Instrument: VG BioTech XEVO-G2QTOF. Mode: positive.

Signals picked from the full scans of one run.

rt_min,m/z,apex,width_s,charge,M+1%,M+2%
12.79,597.486,4.8e2,1,-,-,-
12.79,591.493,4.2e2,1,-,-,-
12.79,126.974,5.9e2,1,-,-,-
12.79,614.489,5.7e2,1,-,-,-
12.79,337.169,7.6e2,1,-,-,-
12.79,149.987,5.6e2,2,-,-,-
12.79,138.996,3.3e2,2,-,-,-
12.79,89.506,6.4e2,2,-,-,-
12.79,486.267,6.2e2,1,-,-,-
12.79,341.901,3.3e2,1,-,-,-
12.80,754.526,3.9e2,1,-,-,-
12.80,180.991,3.8e2,1,-,-,-
12.80,333.149,6.3e2,2,-,-,-
12.80,180.000,3.7e2,1,-,-,-
12.80,337.271,3.3e2,1,-,-,-
12.80,337.155,4.9e2,1,-,-,-
12.80,108.961,3.9e2,1,-,-,-
12.80,138.968,3.9e2,1,-,-,-
12.80,196.997,3.4e2,1,-,-,-
12.81,335.254,3.5e2,2,-,-,-
12.81,167.998,8.8e2,4,-,-,-
12.81,113.963,6.3e2,2,-,-,-
12.81,478.330,4.9e2,0,1,18,-
12.81,126.972,7.5e2,5,-,-,-
12.82,172.958,3.4e2,1,-,-,-
12.83,780.545,8.6e2,1,-,-,-
12.83,201.973,3.6e2,1,-,-,-
12.84,782.561,3.3e2,1,1,23,-
12.84,110.521,4.9e2,1,-,-,-
12.84,158.000,3.8e2,1,-,-,-
12.85,201.977,4.5e2,2,-,-,-
12.85,89.507,7.4e2,3,-,-,-
12.85,146.982,3.4e2,1,-,-,-
12.85,299.892,3.4e2,1,-,-,-
12.86,195.991,7.0e2,2,-,-,-
12.86,111.985,3.8e2,1,-,-,-
12.86,171.994,7.2e2,3,-,-,-
12.87,174.953,4.6e2,1,-,-,-
12.87,172.957,7.5e2,2,-,-,-
12.87,174.956,3.7e2,2,-,-,-
12.87,126.976,3.4e2,1,-,-,-
12.87,96.962,4.6e2,2,-,-,-
12.87,172.953,4.2e2,1,-,-,-
12.87,195.995,5.2e2,1,-,-,-
12.88,165.982,7.0e2,1,-,-,-
12.88,284.909,5.0e2,1,1,19,-
12.88,137.988,3.8e2,1,-,-,-
12.88,199.971,3.4e2,1,-,-,-
12.88,313.814,6.9e2,2,-,-,-
12.88,249.916,5.3e2,1,-,-,-
12.89,354.837,8.6e2,2,-,-,-
12.89,341.809,6.5e2,2,1,30,-
12.89,223.987,5.5e2,1,-,-,-
12.89,199.976,4.4e2,2,-,-,-
12.89,283.911,3.8e2,1,-,-,-
12.89,243.884,4.2e2,3,-,-,-
12.89,355.838,3.5e2,1,-,-,-
12.89,312.806,4.0e2,1,-,-,-
12.89,212.883,3.6e2,1,-,-,-
12.89,396.734,3.3e2,1,-,-,-
12.90,256.914,7.6e2,2,-,-,-
12.90,242.886,6.5e2,2,-,-,-
12.90,284.913,5.5e2,1,1,21,-
12.90,165.983,9.0e2,4,-,-,-
12.90,353.830,7.5e2,2,-,-,-
12.90,283.906,5.4e2,1,-,-,-
12.90,217.858,3.9e2,2,-,-,-
12.90,195.996,3.4e2,1,-,-,-
12.90,168.000,5.9e2,2,-,-,-
12.90,259.886,4.4e2,2,-,-,-
12.91,184.984,5.8e2,1,-,-,-
12.91,199.988,6.1e2,2,-,-,-
12.91,182.958,4.4e2,1,-,-,-
12.91,256.918,4.2e2,1,-,-,-
12.91,110.521,3.5e2,1,-,-,-
12.92,195.993,5.3e2,1,-,-,-
12.92,303.882,3.8e2,1,-,-,-
12.92,280.917,3.5e2,2,-,-,-
12.92,274.859,3.4e2,2,-,-,-
12.92,167.983,3.3e2,1,-,-,-
12.92,182.961,4.8e2,2,-,-,-
12.93,147.971,4.7e2,1,-,-,-
12.93,184.958,3.6e2,1,-,-,-
12.93,223.986,5.2e2,3,-,-,-
12.93,178.992,5.4e2,2,-,-,-
12.93,110.520,5.2e2,3,-,-,-
12.94,89.507,8.7e2,6,-,-,-
12.94,172.954,3.7e2,1,-,-,-
12.94,170.978,3.4e2,2,-,-,-
12.94,137.988,6.7e2,6,-,-,-
12.94,112.017,6.6e2,1,-,-,-
12.94,254.914,4.8e2,2,-,-,-
12.95,153.011,7.2e2,3,-,-,-
12.95,138.995,3.4e2,3,-,-,-
12.95,184.985,6.8e2,3,-,-,-
12.95,258.890,8.6e2,1,-,-,-
12.95,183.989,6.3e2,1,-,-,-
12.95,141.981,4.0e2,1,-,-,-
12.95,97.970,3.8e2,1,-,-,-
12.95,127.967,3.5e2,1,-,-,-
12.96,155.992,3.5e2,4,-,-,-
12.97,111.984,9.3e2,11,-,-,-
12.97,139.984,4.1e2,1,-,-,-
12.97,180.991,3.4e2,4,-,-,-
12.97,112.020,3.3e2,1,-,-,-
12.97,159.963,6.7e2,5,-,-,-
12.97,184.964,3.9e2,1,-,-,-
12.97,96.961,8.7e2,5,-,-,-
12.98,241.883,6.2e2,2,-,-,-
12.98,195.994,4.2e2,2,-,-,-
13.01,153.010,8.1e2,2,-,-,-
13.01,97.968,4.9e2,2,-,-,-
13.02,453.788,4.8e2,3,-,-,-
13.02,187.958,3.4e2,2,-,-,-
13.02,137.984,4.1e2,1,-,-,-
13.02,241.884,4.8e2,1,-,-,-
13.03,126.960,3.5e2,1,-,-,-
13.03,183.990,4.5e2,3,-,-,-
13.03,112.957,4.0e2,1,-,-,-
13.04,183.986,5.1e2,1,-,-,-
13.04,180.987,3.7e2,1,-,-,-
13.04,147.971,5.3e2,1,-,-,-
13.04,241.881,4.0e2,1,-,-,-
13.04,142.961,3.8e2,1,-,-,-
13.04,126.972,3.4e2,1,-,-,-
13.05,159.965,9.0e2,1,-,-,-
13.05,453.790,3.6e2,1,-,-,-
13.05,156.966,9.1e2,10,1,16,-
13.05,147.968,3.5e2,1,-,-,-
13.05,117.935,4.0e2,1,-,-,-
13.05,180.991,3.9e2,2,-,-,-
13.05,184.986,5.7e2,1,-,-,-
13.05,304.891,3.4e2,1,-,-,-
13.06,96.961,9.6e2,10,-,-,-
13.06,97.969,6.3e2,1,-,-,-
13.06,159.969,4.7e2,1,-,-,-
13.06,183.993,3.7e2,1,-,-,-
13.06,258.886,9.2e2,7,-,-,-
13.06,139.988,3.5e2,1,-,-,-
13.07,159.962,6.4e2,1,-,-,-
13.07,187.961,3.4e2,1,-,-,-
13.07,126.971,3.4e2,1,-,-,-
13.08,303.886,5.3e2,3,-,-,-
13.08,183.988,3.8e2,3,-,-,-
13.08,180.988,3.5e2,2,-,-,-
13.08,276.896,3.9e2,2,-,-,-
13.08,139.962,3.6e2,3,-,-,-
13.09,147.972,4.4e2,1,-,-,-
13.09,453.786,3.9e2,2,-,-,-
13.09,147.969,6.0e2,1,-,-,-
13.10,97.969,5.7e2,2,-,-,-
13.10,275.889,3.5e2,2,-,-,-
13.11,183.985,4.1e2,1,-,-,-
13.11,128.972,3.6e2,1,-,-,-
13.11,98.512,3.3e2,0,-,-,-
13.12,453.780,5.0e2,1,-,-,-
13.12,172.956,3.8e2,2,-,-,-
13.13,159.967,8.1e2,1,-,-,-
13.13,195.991,3.5e2,1,-,-,-
13.13,112.956,4.5e2,1,-,-,-
13.15,111.020,4.5e2,1,-,-,-
13.15,128.969,3.4e2,1,-,-,-
13.16,142.960,4.3e2,1,-,-,-
13.16,145.927,3.6e2,1,-,-,-
13.16,258.885,5.8e2,1,1,28,-
13.17,97.968,7.2e2,4,-,-,-
13.17,241.885,3.8e2,3,-,-,-
13.17,117.936,4.4e2,1,-,-,-
13.18,139.964,4.8e2,4,-,-,-
13.18,156.963,4.2e2,1,-,-,-
13.18,159.967,4.0e2,1,1,11,-
13.19,258.887,7.0e2,3,-,-,-
13.19,183.988,4.8e2,1,-,-,-
13.21,159.968,5.1e2,1,-,-,-
13.22,183.990,3.4e2,1,-,-,-
13.22,97.968,5.5e2,1,-,-,-
13.23,199.988,5.7e2,4,-,-,-
13.23,187.958,3.3e2,2,-,-,-
13.24,163.944,3.6e2,1,-,-,-
13.25,111.984,5.4e2,2,-,-,-
13.25,159.972,3.7e2,1,-,-,-
13.25,180.989,3.4e2,2,-,-,-
13.26,126.970,3.3e2,0,-,-,-
13.26,117.940,3.6e2,1,-,-,-
13.26,135.943,3.6e2,2,-,-,-
13.26,182.962,4.0e2,2,-,-,-
13.27,163.941,5.0e2,1,-,-,-
13.27,184.982,4.8e2,1,-,-,-
13.27,145.929,5.1e2,11,-,-,-
13.27,303.884,3.3e2,2,-,-,-
13.27,258.883,5.4e2,1,-,-,-
13.28,145.933,5.7e2,1,-,-,-
13.29,184.985,4.0e2,2,-,-,-
13.29,159.968,5.7e2,1,-,-,-
13.29,199.984,4.2e2,1,1,14,-
13.30,169.979,9.1e2,1,-,-,-
13.30,142.961,4.9e2,3,-,-,-
13.30,139.965,3.9e2,1,-,-,-
13.30,258.886,4.2e2,1,-,-,-
13.32,159.964,6.5e2,1,-,-,-
